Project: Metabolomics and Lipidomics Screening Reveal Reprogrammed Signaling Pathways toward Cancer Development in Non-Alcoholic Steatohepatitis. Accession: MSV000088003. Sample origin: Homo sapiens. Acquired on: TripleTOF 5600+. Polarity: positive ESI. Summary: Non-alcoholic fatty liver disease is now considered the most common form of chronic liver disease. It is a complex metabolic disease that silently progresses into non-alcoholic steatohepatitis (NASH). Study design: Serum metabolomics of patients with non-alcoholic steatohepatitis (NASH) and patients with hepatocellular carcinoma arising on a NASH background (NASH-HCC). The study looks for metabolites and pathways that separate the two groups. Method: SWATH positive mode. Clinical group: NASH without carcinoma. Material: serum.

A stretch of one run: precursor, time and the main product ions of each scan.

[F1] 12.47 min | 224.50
Large [> 50 %]:
149.022	159.063	205.159
Medium [15–50 %]:
67.053	69.069	79.053	81.069	83.084	91.052	93.068	95.085	121.063	131.085	133.100	141.001	147.115	161.130	165.054	173.072	177.056	177.125	179.141	180.177	193.116	197.149	203.065	205.085	207.166	208.167	209.168	213.149	214.180	217.106	219.175	220.178	222.111

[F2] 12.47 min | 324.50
Large [> 50 %]:
85.028	314.231
Medium [15–50 %]:
112.893	114.893	181.109	193.047	199.169	227.112	229.095	230.107	235.103	243.112	255.112	268.143	275.092	285.120	296.139	297.135	299.149	301.139	306.257	307.125	309.110	314.144	315.143	315.237	316.243	319.129	320.293
Small [≤ 15 %]:
133.090	197.922	213.104	270.134	291.129	308.139	321.118

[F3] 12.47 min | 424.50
Large [> 50 %]:
412.285
Medium [15–50 %]:
337.254	381.204	407.227	413.135	413.287	414.298
Small [≤ 15 %]:
112.895	127.075	133.094	175.116	185.127	207.037	209.133	211.147	213.164	223.142	227.155	281.055	293.228	295.105	295.208	297.096	302.183	319.243	338.258	339.267	359.223	371.199	389.196	408.193	409.219	410.123	410.261	415.304	416.312

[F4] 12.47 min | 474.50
Large [> 50 %]:
412.287	430.297	466.316
Medium [15–50 %]:
337.254	413.286	431.299	448.302	467.320
Small [≤ 15 %]:
147.066	221.083	227.144	295.102	319.242	338.256	341.018	342.017	359.160	369.119	414.291	429.091	431.085	432.298	445.118	446.123	447.122	449.306	451.216	455.230	463.241	467.242	468.317

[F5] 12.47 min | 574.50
Large [> 50 %]:
325.213	357.277	373.218	559.150
Medium [15–50 %]:
358.281	374.222	375.222	389.269	517.234	551.266	552.286	554.262	557.238	560.171	563.328	569.313
Small [≤ 15 %]:
133.087	177.111	289.219	326.215	375.289	526.240	553.236	553.277	555.275	556.256	558.239	559.278	561.150	563.225	565.302	568.235	571.253

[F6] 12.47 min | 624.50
Large [> 50 %]:
414.302	432.313	605.220
Medium [15–50 %]:
355.072	415.301	433.316	450.327	590.330	606.225	607.279	608.132	608.340	610.175	611.183
Small [≤ 15 %]:
133.086	303.174	339.272	356.071	357.074	416.308	434.314	451.328	472.305	591.344	606.294	608.214	609.139	609.339	612.193	615.247	616.177	617.283	617.452	618.385	619.490	621.265

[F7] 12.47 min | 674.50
Large [> 50 %]:
664.313
Medium [15–50 %]:
661.298	665.319	666.308	667.331
Small [≤ 15 %]:
488.278	651.248	654.303	657.242	662.268	663.268	668.357	669.352

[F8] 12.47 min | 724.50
Large [> 50 %]:
702.260	703.269
Medium [15–50 %]:
359.226	381.207	515.095	526.229	527.256	542.239	648.334	700.287	701.155	701.211	701.382	703.161	703.200	704.267	704.451	705.221	705.266	707.138	709.296	710.365	711.276	712.186	716.399	717.334	717.448	718.291	719.228	719.368	720.112	720.260	720.368	721.219	722.338	722.451

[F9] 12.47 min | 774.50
Large [> 50 %]:
675.340	756.959	758.216	759.208	759.370	760.237	762.902	764.414
Medium [15–50 %]:
133.083	341.015	542.238	543.255	719.904	755.256	756.310	757.089	757.318	758.273	758.349	758.582	759.571	760.372	764.497	765.316	767.378	768.867	769.057	769.358	770.219	770.472	772.315

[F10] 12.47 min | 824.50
Large [> 50 %]:
355.075	504.291	505.258	800.481	801.344	801.432	803.338	803.477	804.908	805.451	805.626	807.529	808.192	808.441	809.522	812.637	813.137	813.502	815.198	817.054	817.615	818.456	818.580	818.726	819.267	819.801	821.467
Medium [15–50 %]:
674.103

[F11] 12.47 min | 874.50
Large [> 50 %]:
843.145	846.268	853.321	855.059	856.490	858.110	858.555	859.700	860.274	860.498	862.881	867.035	869.374
Medium [15–50 %]:
852.483	855.412	856.395	858.879	859.423	864.239	867.423	868.961	871.338

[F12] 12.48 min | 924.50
Large [> 50 %]:
875.371	901.901	902.555	903.256	904.988	905.532	906.464	907.119	909.361	909.560	910.429	911.443	911.728	912.007	912.167	912.599	912.969	913.153	915.208	915.412	916.828	918.557	920.678	920.972	921.779

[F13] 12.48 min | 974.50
Large [> 50 %]:
504.268	937.177	951.804	953.595	957.375	959.508	962.859	963.042	964.443	967.149	971.192	971.627
Medium [15–50 %]:
951.107	952.884	955.577	956.933	957.925	959.648	962.015	963.949	964.602	966.104	969.569	969.609	970.329	970.588	972.526	972.713

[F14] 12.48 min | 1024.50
Large [> 50 %]:
978.566	979.078	997.007	1002.615	1004.785	1005.394	1005.802	1006.288	1006.421	1006.578	1007.535	1008.029	1008.556	1008.780	1009.075	1009.276	1009.589	1010.361	1010.825	1011.052	1011.362	1011.975	1012.642	1013.424	1014.620	1014.824	1015.032	1015.933	1016.035	1016.352	1017.845	1018.624	1021.074	1021.506	1022.336	1022.465

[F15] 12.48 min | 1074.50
Large [> 50 %]:
366.142	1043.857	1051.133	1052.467	1053.830	1054.630	1055.311	1056.342	1058.054	1058.638	1059.065	1060.392	1062.317	1063.341	1063.831	1065.271	1065.849	1066.441	1067.959	1069.654	1070.281	1070.532	1071.859

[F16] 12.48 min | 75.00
Large [> 50 %]:
59.050
Medium [15–50 %]:
53.002
Small [≤ 15 %]:
53.037	56.052	60.051	60.080	61.038	69.045

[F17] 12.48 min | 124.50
Large [> 50 %]:
58.066	118.086
Medium [15–50 %]:
55.055	59.049	59.072	65.039	72.080	73.066	79.054	81.073	108.081	109.014	116.077	121.031	122.099
Small [≤ 15 %]:
56.052	57.897	69.071	70.067	71.069	77.040	78.034	83.050	84.050	84.082	84.960	86.098	88.075	91.056	92.049	105.071	106.061	114.090	119.041	119.087	120.083

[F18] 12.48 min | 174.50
Large [> 50 %]:
84.961	134.061	135.044	149.024	162.109	163.041
Medium [15–50 %]:
55.054	59.049	67.053	69.070	73.065	77.039	81.069	91.055	92.054	95.088	105.071	107.081	112.895	114.962	115.055	116.053	117.067	119.086	121.032	129.070	133.065	135.101	142.076	143.078	152.147	156.090	163.124	170.101	171.147	172.107

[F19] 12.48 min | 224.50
Large [> 50 %]:
149.024	205.157
Medium [15–50 %]:
55.055	67.055	69.069	73.064	79.055	81.069	93.069	95.084	109.102	121.066	129.069	131.079	150.026	159.068	161.133	163.085	163.143	165.058	173.082	179.142	181.159	188.073	197.151	208.169	214.178	217.113	220.181	221.080	221.177
Small [≤ 15 %]:
91.055	133.099	189.118	195.120	209.157

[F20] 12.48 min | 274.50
Large [> 50 %]:
149.022
Small [≤ 15 %]:
150.024	205.084

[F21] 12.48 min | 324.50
Large [> 50 %]:
314.153	314.227
Medium [15–50 %]:
85.026	112.894	227.119	229.101	271.108	275.103	287.133	296.141	302.207	307.123	313.154	315.237	317.117	320.290
Small [≤ 15 %]:
98.981	111.115	144.102	155.108	183.115	215.116	243.114	253.101	255.137	260.754	271.161	276.110	299.127	303.193	307.249	311.142	313.212	315.132	319.273	320.153

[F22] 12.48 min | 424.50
Large [> 50 %]:
412.285
Medium [15–50 %]:
319.242	337.254	381.200	413.289	414.297
Small [≤ 15 %]:
139.111	157.105	158.082	171.125	185.117	199.144	207.032	209.131	223.144	225.161	227.142	295.106	297.106	320.243	323.205	338.256	341.030	341.209	359.216	382.205	389.220	403.201	407.218	409.211	413.204	415.173	415.304	419.198	420.231	421.223

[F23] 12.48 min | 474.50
Large [> 50 %]:
412.285	430.294
Medium [15–50 %]:
337.253	413.288	431.299	448.305	466.315	467.319
Small [≤ 15 %]:
209.133	227.146	319.243	320.248	338.258	341.017	414.290	429.087	445.120	449.305	470.285

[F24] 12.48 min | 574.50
Large [> 50 %]:
357.278	373.222
Medium [15–50 %]:
325.214	358.282	374.223	389.265	517.237	551.269	552.289	553.300	554.252	557.235	559.158
Small [≤ 15 %]:
133.085	173.099	326.222	353.246	356.299	375.229	375.289	423.244	518.254	552.215	555.244	556.266	557.142	558.240	560.156	560.263	562.254	563.276	566.295	567.257	569.310	571.259

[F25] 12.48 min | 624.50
Large [> 50 %]:
414.302	432.311	450.322
Medium [15–50 %]:
355.068	415.305	433.315	451.329	590.333	605.217	606.223	607.291	608.133	608.343	609.347	610.185	611.186	612.184
Small [≤ 15 %]:
281.046	321.256	357.073	399.326	416.300	472.305	542.229	591.340	606.299	607.228	609.132	613.182	613.274	616.159	616.359	617.306	618.397	619.384	621.274

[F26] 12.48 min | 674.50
Large [> 50 %]:
664.314
Medium [15–50 %]:
665.318	666.308
Small [≤ 15 %]:
413.310	430.089	480.276	488.277	489.276	542.240	651.265	651.344	653.338	654.325	657.288	661.298	662.316	663.297	667.333	668.345	669.234

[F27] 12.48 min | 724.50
Large [> 50 %]:
702.252	705.282
Medium [15–50 %]:
359.224	381.197	499.127	526.236	542.232	694.187	699.271	700.818	701.228	701.366	703.205	703.269	703.355	704.226	704.417	706.140	706.220	707.419	709.248	709.335	710.150	710.272	710.423	711.357	713.351	714.246	714.309	715.359	716.277	717.303	718.334	720.400	721.210	722.212

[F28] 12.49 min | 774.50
Large [> 50 %]:
758.218	760.211	762.388	762.468
Medium [15–50 %]:
359.217	542.217	578.411	585.302	697.386	741.233	752.309	755.289	756.399	757.371	758.342	759.420	761.218	761.358	763.492	763.895	764.402	764.697	767.246	767.462	768.254	769.325

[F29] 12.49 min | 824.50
Large [> 50 %]:
488.298	528.218	542.228	801.467	802.016	803.458	805.432	808.426	815.469
Medium [15–50 %]:
504.282	526.267	543.235	786.423	803.519	806.105	807.048	807.350	808.822	810.377	810.466	813.433	814.392	815.129	819.169	820.512

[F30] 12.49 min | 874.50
Large [> 50 %]:
504.267	542.243	676.120	763.431	845.160	852.143	852.696	852.956	854.141	854.894	855.195	856.374	857.392	857.519	857.949	858.068	859.505	860.378	860.601	863.305	863.426	864.262	864.485	865.936	866.237	866.514	869.285	870.417	870.646	871.882
